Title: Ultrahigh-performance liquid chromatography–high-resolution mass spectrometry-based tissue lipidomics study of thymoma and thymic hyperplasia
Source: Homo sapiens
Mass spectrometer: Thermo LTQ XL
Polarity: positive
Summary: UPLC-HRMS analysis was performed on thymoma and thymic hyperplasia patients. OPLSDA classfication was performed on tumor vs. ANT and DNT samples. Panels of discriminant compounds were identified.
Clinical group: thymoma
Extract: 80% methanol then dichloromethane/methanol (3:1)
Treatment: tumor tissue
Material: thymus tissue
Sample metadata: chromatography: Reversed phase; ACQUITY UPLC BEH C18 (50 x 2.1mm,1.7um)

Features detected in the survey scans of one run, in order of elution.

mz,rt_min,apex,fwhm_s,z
167.012,1.66,2.7e4,128,-
139.122,1.66,1.9e4,12,-
130.158,1.66,1.6e4,20,-
311.013,1.67,2.6e4,17,-
250.955,1.67,1.4e4,17,-
637.466,1.69,4.7e4,6,2
186.043,1.71,2.3e4,135,-
344.261,1.73,6.3e4,7,1
355.331,1.73,4.0e4,5,1
615.452,1.73,3.3e4,6,2
565.564,1.73,3.3e4,6,1
447.324,1.73,2.6e4,5,1
358.276,1.73,2.6e4,15,1
450.377,1.73,1.8e4,4,-
455.361,1.74,1.6e4,7,1
306.276,1.78,9.1e4,6,1
147.112,1.78,4.9e4,33,-
615.577,1.78,3.8e4,6,1
348.265,1.79,1.1e5,6,1
301.321,1.79,5.8e4,7,1
105.042,1.79,3.1e4,8,-
1156.048,1.79,1.4e4,6,1
578.416,1.81,8.1e4,7,1
174.160,1.81,7.3e4,55,-
591.580,1.81,2.0e4,13,-
1182.064,1.81,1.8e4,7,1
592.574,1.81,1.5e4,6,1
283.274,1.83,8.5e4,7,1
641.593,1.83,6.1e4,7,1
365.312,1.83,3.7e4,7,1
473.339,1.84,1.5e4,8,1
391.283,1.86,1.5e5,10,1
309.289,1.86,2.0e4,7,1
571.427,1.86,1.6e4,7,2
549.413,1.89,1.8e4,8,2
436.340,1.91,2.8e4,8,1
100.075,1.94,1.0e5,8,-
336.325,1.94,3.3e4,6,1
490.424,1.96,1.5e5,10,1
1045.716,1.96,1.7e4,7,1
1019.700,1.98,2.8e4,7,1
681.594,2.00,2.7e4,6,1
742.633,2.00,2.3e4,8,1
429.313,2.00,1.5e4,9,1
992.742,2.00,1.4e4,8,1
118.086,2.01,9.4e4,12,-
376.341,2.01,3.2e4,9,1
763.562,2.01,3.1e4,6,1
381.296,2.01,2.7e4,5,1
747.589,2.01,2.5e4,6,1
741.579,2.03,3.1e4,6,1
429.277,2.03,2.5e4,10,1
489.334,2.03,1.6e4,10,1
100.075,2.06,9.5e4,7,-
142.026,2.06,6.5e4,52,-
770.665,2.08,3.1e4,7,1
397.341,2.08,1.4e4,7,1
948.716,2.10,1.6e4,9,1
355.331,2.14,3.1e4,8,1
904.690,2.15,1.9e4,9,1
113.107,2.17,8.8e4,24,-
115.122,2.17,6.6e4,30,1
460.267,2.17,1.9e4,47,1
326.287,2.19,4.0e4,8,1
177.033,2.21,9.2e4,27,1
860.664,2.23,1.7e4,9,1
962.670,2.26,7.8e4,9,1
934.639,2.28,1.4e5,8,1
104.106,2.30,1.0e5,9,-
816.637,2.30,1.7e4,9,1
564.436,2.32,1.4e4,10,1
177.033,2.34,1.0e5,4,-
132.101,2.34,1.0e5,4,-
100.075,2.37,7.5e4,60,-
504.358,2.37,4.0e4,7,1
476.327,2.37,1.4e4,8,1
195.122,2.37,1.4e4,54,-
177.033,2.41,9.8e4,13,-
772.612,2.41,1.5e4,9,1
111.091,2.43,7.4e4,61,-
115.122,2.43,6.9e4,9,-
118.086,2.45,9.3e4,18,-
104.106,2.48,9.6e4,8,-
113.107,2.48,9.2e4,18,-
728.585,2.48,1.5e4,9,1
590.452,2.50,2.0e4,10,1
184.073,2.52,1.5e5,9,-
524.369,2.52,2.7e4,12,1
132.101,2.54,9.2e4,4,-
670.465,2.54,1.4e4,10,1
113.107,2.56,9.4e4,4,-
115.122,2.56,6.6e4,6,-
250.956,2.56,3.8e4,44,-
684.559,2.61,1.5e4,10,1
118.086,2.65,9.2e4,13,-
324.216,2.65,1.8e4,31,-
104.106,2.67,7.9e4,83,-
111.091,2.67,7.5e4,13,-
145.169,2.67,5.7e4,43,-
640.533,2.71,1.6e4,9,1
